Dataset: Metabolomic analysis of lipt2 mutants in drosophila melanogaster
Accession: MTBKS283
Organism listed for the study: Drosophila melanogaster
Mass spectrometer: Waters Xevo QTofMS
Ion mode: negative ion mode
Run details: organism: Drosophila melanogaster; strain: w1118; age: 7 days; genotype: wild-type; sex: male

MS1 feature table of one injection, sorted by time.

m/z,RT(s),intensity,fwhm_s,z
368.221,874,6.2e0,4,-
157.083,874,4.7e0,6,-
165.040,875,9.1e0,3,-
143.029,875,6.1e0,10,-
538.313,875,1.5e1,5,-
223.026,875,1.2e1,4,-
132.941,876,1.5e1,4,-
120.032,876,4.1e0,7,-
392.280,877,8.2e0,6,-
99.003,877,5.1e0,9,-
156.985,878,1.2e1,6,-
121.029,878,7.2e0,4,-
103.044,880,3.0e0,7,-
137.031,880,7.1e0,6,-
87.043,883,7.1e0,2,-
626.343,883,7.1e0,7,-
121.033,884,5.1e0,6,-
131.152,886,1.2e1,6,-
126.937,887,8.1e0,4,-
612.523,887,9.8e0,5,-
393.267,888,1.4e1,8,-
591.273,891,1.1e1,3,-
60.016,891,9.1e0,18,-
121.026,891,6.1e0,13,-
299.253,892,1.4e1,6,-
379.267,892,6.1e0,9,-
116.931,892,1.2e1,6,-
387.129,892,3.0e0,7,-
87.010,893,4.1e0,8,-
762.519,894,1.3e1,6,-
126.935,894,9.5e0,5,-
157.087,894,8.1e0,8,-
924.516,895,7.1e0,8,-
523.322,896,1.2e1,5,-
491.348,897,8.9e0,8,-
105.019,897,7.3e0,4,-
103.040,897,4.1e0,8,-
397.328,898,1.5e1,5,-
345.284,898,1.3e1,5,-
212.978,898,1.0e1,3,-
392.288,899,1.3e1,3,-
177.091,899,5.1e0,5,-
143.030,900,7.8e0,5,-
519.366,900,7.1e0,5,-
121.031,901,6.1e0,4,-
731.474,901,1.3e1,4,-
168.989,903,9.1e0,7,-
116.927,903,9.0e0,5,-
143.107,903,6.1e0,6,-
157.122,903,5.1e0,9,-
925.510,903,1.2e1,5,-
519.366,903,7.1e0,5,-
594.283,904,1.4e1,4,-
162.911,904,1.0e1,10,-
253.222,904,6.1e0,4,-
506.330,905,1.2e1,7,-
462.336,905,5.1e0,5,-
328.219,905,4.1e0,4,-
125.039,906,8.9e0,5,-
694.488,906,8.1e0,6,-
171.136,906,3.7e0,6,-
105.014,907,6.1e0,5,-
157.122,908,5.1e0,9,-
91.005,908,1.4e1,12,-
297.241,910,9.3e0,5,-
351.245,910,9.1e0,3,-
125.045,910,6.1e0,4,-
134.052,910,5.2e0,6,-
806.514,911,1.4e1,8,-
129.976,911,1.2e1,6,-
585.394,911,1.1e1,3,-
82.945,911,7.1e0,8,-
589.278,911,6.3e0,6,-
75.006,912,7.1e0,7,-
212.981,912,5.5e0,6,-
282.253,913,9.1e0,5,-
307.014,913,9.1e0,6,-
128.036,913,6.7e0,6,-
832.431,913,1.3e1,6,-
105.022,913,1.2e1,8,-
180.972,915,1.3e1,8,-
269.248,915,6.1e0,6,-
182.990,915,1.1e1,8,-
223.015,916,9.1e0,4,-
238.924,916,3.0e0,3,-
125.040,917,1.1e1,6,-
735.501,917,1.0e1,6,-
876.492,917,9.1e0,4,-
144.925,917,5.1e0,5,-
647.338,917,4.1e0,3,-
209.008,917,1.2e1,4,-
137.034,917,3.0e0,5,-
774.533,918,1.4e1,4,-
154.084,918,5.0e0,6,-
129.243,918,3.0e0,4,-
262.977,919,1.1e1,9,-
91.001,920,1.5e1,10,-
99.003,920,1.2e1,9,-
316.954,920,1.1e1,5,-
697.509,920,7.0e0,6,-
445.343,920,6.1e0,6,-
84.986,920,6.1e0,3,-
370.954,920,5.1e0,6,-
97.018,920,3.0e0,7,-
146.921,920,2.0e0,6,-
323.218,920,1.1e1,6,-
329.271,920,9.1e0,10,-
700.485,921,1.2e1,10,-
168.991,921,9.7e0,4,-
701.475,921,6.3e0,5,-
387.111,921,5.1e0,8,-
122.025,921,3.0e0,6,-
764.539,922,1.4e1,3,-
280.236,922,1.3e1,8,-
234.982,922,5.1e0,8,-
307.023,923,9.1e0,6,-
82.947,923,3.0e0,6,-
910.492,924,5.1e0,8,-
253.218,924,5.1e0,5,-
505.346,924,1.1e1,6,-
143.106,926,6.1e0,5,-
68.996,926,5.1e0,12,-
257.236,926,3.0e0,6,-
113.987,927,1.0e1,10,-
804.998,928,4.1e0,6,-
460.343,929,9.1e0,6,-
883.567,929,7.1e0,4,-
674.467,930,7.1e0,6,-
185.120,930,3.0e0,5,-
97.008,930,2.0e0,7,-
113.993,931,1.2e1,7,-
105.018,931,6.7e0,17,-
87.007,931,4.1e0,6,-
99.007,931,1.4e1,9,-
700.497,932,1.3e1,10,1
143.106,933,5.8e0,4,-
660.518,934,1.2e1,4,-
129.013,934,8.1e0,3,-
121.032,934,6.1e0,7,-
896.537,934,5.1e0,4,-
909.546,934,4.1e0,6,-
162.984,934,2.0e0,7,-
512.422,934,2.0e0,4,-
75.007,935,1.1e1,4,-
132.940,935,1.0e1,4,-
125.042,935,7.1e0,13,-
181.069,935,6.1e0,5,-
277.211,935,4.7e0,5,-
180.973,936,1.5e1,8,-
194.987,936,9.0e0,7,-
84.949,936,3.0e0,6,-
60.020,937,8.1e0,6,-
68.997,937,4.1e0,6,-
301.241,937,3.0e0,4,-
307.026,938,9.1e0,4,-
179.056,938,4.1e0,5,-
131.950,939,9.3e0,5,-
558.436,940,1.6e1,3,-
227.200,940,7.2e0,5,-
82.946,940,3.0e0,4,-
712.526,940,7.1e0,4,-
234.986,940,6.9e0,10,-
872.574,940,6.1e0,6,-
726.533,940,3.0e0,4,-
157.127,941,7.1e0,5,-
105.023,941,7.1e0,4,-
260.972,942,3.0e0,5,-
116.972,942,3.0e0,6,-
738.524,943,5.9e0,5,-
91.004,945,1.5e1,9,-
465.336,945,1.1e1,4,-
327.255,945,2.0e0,5,-
132.041,945,2.0e0,4,-
84.991,945,8.1e0,6,-
876.502,945,7.1e0,7,-
115.072,945,5.1e0,6,-
116.964,945,4.1e0,6,-
103.043,945,3.0e0,6,-
725.538,947,7.9e0,4,-
329.277,947,7.1e0,4,-
135.043,947,7.1e0,4,-
125.048,947,6.1e0,5,-
121.033,947,6.1e0,8,-
157.087,947,5.7e0,5,-
125.041,948,8.1e0,5,-
323.227,948,6.1e0,6,-
323.213,948,1.3e1,6,-
830.591,948,1.1e1,4,-
60.016,948,7.1e0,5,-
347.232,948,4.1e0,3,-
109.042,948,3.0e0,3,-
871.577,948,2.0e0,7,-
98.943,949,9.1e0,6,-
200.129,949,3.0e0,5,-
649.511,950,1.3e1,3,-
82.946,950,5.1e0,4,-
359.011,950,4.9e0,5,-
87.012,950,4.1e0,6,-
116.924,950,4.1e0,6,-
280.243,950,1.4e1,6,-
800.569,950,1.3e1,6,-
115.079,950,5.1e0,7,-
608.532,951,1.1e1,5,-
311.299,951,6.1e0,9,-
151.038,951,3.0e0,6,-
241.218,952,7.1e0,6,-
110.983,952,4.8e0,5,-
725.518,952,1.5e1,6,-
271.218,952,3.0e0,7,-
83.055,952,2.0e0,6,-
711.554,953,1.5e1,8,-
129.974,953,1.5e1,4,-
102.957,953,1.5e1,6,-
157.001,953,1.4e1,8,-
329.267,953,9.1e0,6,-
461.344,953,4.6e0,6,-
527.441,953,3.0e0,8,-
479.354,954,1.4e1,5,-
105.019,954,1.1e1,12,-
102.932,954,9.1e0,13,-
126.936,954,8.1e0,8,-
675.515,954,7.1e0,6,-
162.982,954,6.1e0,9,-
103.037,954,5.1e0,8,-
193.080,954,3.0e0,7,-
276.998,955,1.0e1,6,-
285.275,955,7.1e0,10,-
344.982,955,5.1e0,6,-
262.981,955,1.3e1,8,-
182.989,955,7.1e0,6,-
84.990,957,7.1e0,7,-
800.559,957,4.1e0,5,-
872.564,957,1.2e1,6,-
121.027,957,6.1e0,11,-
465.342,958,1.1e1,12,-
307.233,958,1.1e1,6,-
181.065,958,5.1e0,10,-
292.995,958,4.1e0,6,-
104.961,958,3.0e0,4,-
117.062,959,4.1e0,7,-
351.257,959,1.0e1,9,-
168.991,959,9.1e0,10,-
75.009,959,4.1e0,17,-
324.234,959,4.1e0,5,-
361.227,959,3.0e0,7,-
461.338,961,9.1e0,6,-
135.045,961,4.1e0,6,-
340.238,961,3.0e0,4,-
132.947,961,1.0e1,4,-
134.044,961,5.1e0,9,-
197.006,962,1.5e1,14,-
341.112,962,1.0e1,6,-
143.019,962,9.1e0,5,-
403.258,962,8.1e0,6,-
391.280,962,5.1e0,12,-
121.030,962,5.1e0,6,-
60.015,962,5.1e0,8,-
115.040,963,8.1e0,6,-
101.031,963,4.1e0,4,-
234.983,964,1.6e1,8,-
291.005,964,1.1e1,4,-
142.974,964,3.4e0,3,-
307.014,964,1.0e1,4,-
129.001,964,8.3e0,8,-
344.983,964,4.7e0,6,-
84.944,964,3.0e0,7,-
91.004,965,1.2e1,3,-
113.987,966,1.3e1,8,-
227.202,966,1.2e1,9,-
683.544,966,1.1e1,8,-
124.044,966,4.1e0,8,-
113.354,966,2.0e0,7,-
75.009,967,4.1e0,17,-
223.020,968,1.3e1,8,-
591.292,968,1.3e1,9,-
726.572,968,1.2e1,11,-
129.976,968,9.1e0,6,-
84.993,968,8.9e0,7,-
351.250,968,1.3e1,6,-
87.008,968,2.0e0,6,-
323.224,970,1.2e1,4,-
132.949,970,1.1e1,5,-
200.859,970,1.1e1,8,-
111.025,970,4.1e0,6,-
244.156,970,2.0e0,7,-
87.044,971,5.1e0,16,-
424.954,971,5.1e0,3,-
197.007,971,1.1e1,6,-
115.078,971,7.1e0,5,-
285.285,972,9.1e0,6,-
97.019,972,4.1e0,4,-
725.540,973,1.5e1,4,-
677.545,973,1.1e1,5,-
129.006,973,7.6e0,7,-
90.031,973,3.0e0,4,-
230.869,973,1.1e1,10,-
68.997,973,4.5e0,4,-
121.030,974,6.1e0,4,-
740.529,974,3.0e0,7,-
307.229,975,1.2e1,9,-
101.062,975,3.0e0,6,-
760.497,975,2.0e0,7,-
200.173,975,1.0e1,8,-
151.038,975,2.0e0,5,-
125.043,976,1.4e1,8,-
60.017,976,8.0e0,10,-
135.043,976,5.1e0,9,-
234.984,977,1.5e1,5,-
702.919,977,6.1e0,6,-
162.976,977,3.2e0,5,-
114.510,977,3.0e0,4,-
129.532,977,2.0e0,6,-
197.004,978,1.2e1,6,-
460.334,978,1.0e1,11,-
126.932,978,9.9e0,5,-
144.114,978,3.0e0,4,-
127.815,978,3.0e0,6,-
438.960,979,7.1e0,3,-
68.996,979,7.1e0,7,-
182.989,979,7.1e0,8,-
699.468,979,4.1e0,6,-
269.251,980,1.0e1,9,-
168.984,980,7.1e0,5,-
105.021,980,1.2e1,5,-
740.891,980,2.0e0,5,-
302.970,981,1.4e1,5,-
307.223,982,1.2e1,8,-
460.324,982,1.2e1,8,-
166.995,982,8.2e0,8,-
182.984,982,7.1e0,7,-
548.920,982,6.1e0,6,-
113.949,982,3.5e0,7,-
330.277,982,3.0e0,4,-
339.360,982,2.0e0,9,-
505.334,983,1.3e1,5,-
143.103,983,7.1e0,8,-
341.107,983,6.1e0,12,-
656.897,983,5.1e0,6,-
84.992,984,9.1e0,9,-
356.977,985,7.1e0,6,-
116.973,985,2.0e0,8,-
291.001,985,1.2e1,11,-
227.199,985,1.1e1,5,-
83.018,985,5.1e0,6,-
224.024,985,2.0e0,6,-
102.956,986,1.4e1,15,-
200.857,986,1.2e1,6,-
91.000,986,1.1e1,10,-
398.964,987,6.1e0,5,-
82.944,987,6.1e0,4,-
302.970,988,1.4e1,4,-
97.007,988,4.1e0,6,-
168.993,989,9.1e0,10,-
308.236,989,5.1e0,6,-
115.919,989,4.1e0,8,-
194.987,990,1.2e1,5,-
111.026,990,1.1e1,5,-
128.073,990,4.1e0,5,-
166.996,991,1.0e1,6,-
114.314,991,3.0e0,5,-
115.076,992,5.1e0,6,-
82.950,992,5.1e0,11,-
302.978,992,1.2e1,10,-
460.330,992,9.1e0,5,-
121.030,992,6.1e0,5,-
918.844,992,2.0e0,10,-
132.800,992,2.0e0,6,-
506.946,993,7.1e0,6,-
520.905,993,7.1e0,7,-
209.007,994,1.3e1,8,-
230.870,994,1.2e1,10,-
285.276,994,8.6e0,5,-
61.991,994,3.0e0,6,-
534.939,994,3.0e0,6,-
157.003,994,1.2e1,7,-
114.989,994,7.4e0,13,-
105.018,994,7.1e0,15,-
122.032,994,2.0e0,5,-
200.860,995,1.2e1,6,-
182.988,995,5.1e0,6,-
712.571,996,8.7e0,4,-
75.010,996,7.5e0,10,-
593.279,997,4.8e0,6,-
126.936,998,1.0e1,7,-
82.942,998,7.1e0,4,-
129.979,998,5.1e0,6,-
113.993,999,1.1e1,6,-
711.561,999,8.1e0,6,-
104.954,999,8.1e0,6,-
179.060,999,4.1e0,5,-
96.963,1001,7.1e0,8,-
105.018,1001,7.1e0,15,-
117.016,1001,4.1e0,4,-
846.901,1004,4.1e0,7,-
192.961,1006,9.1e0,4,-
234.905,1006,2.0e0,5,-
758.943,1007,8.1e0,6,-
503.009,1007,7.1e0,3,-
144.978,1007,6.9e0,4,-
316.970,1008,6.1e0,4,-
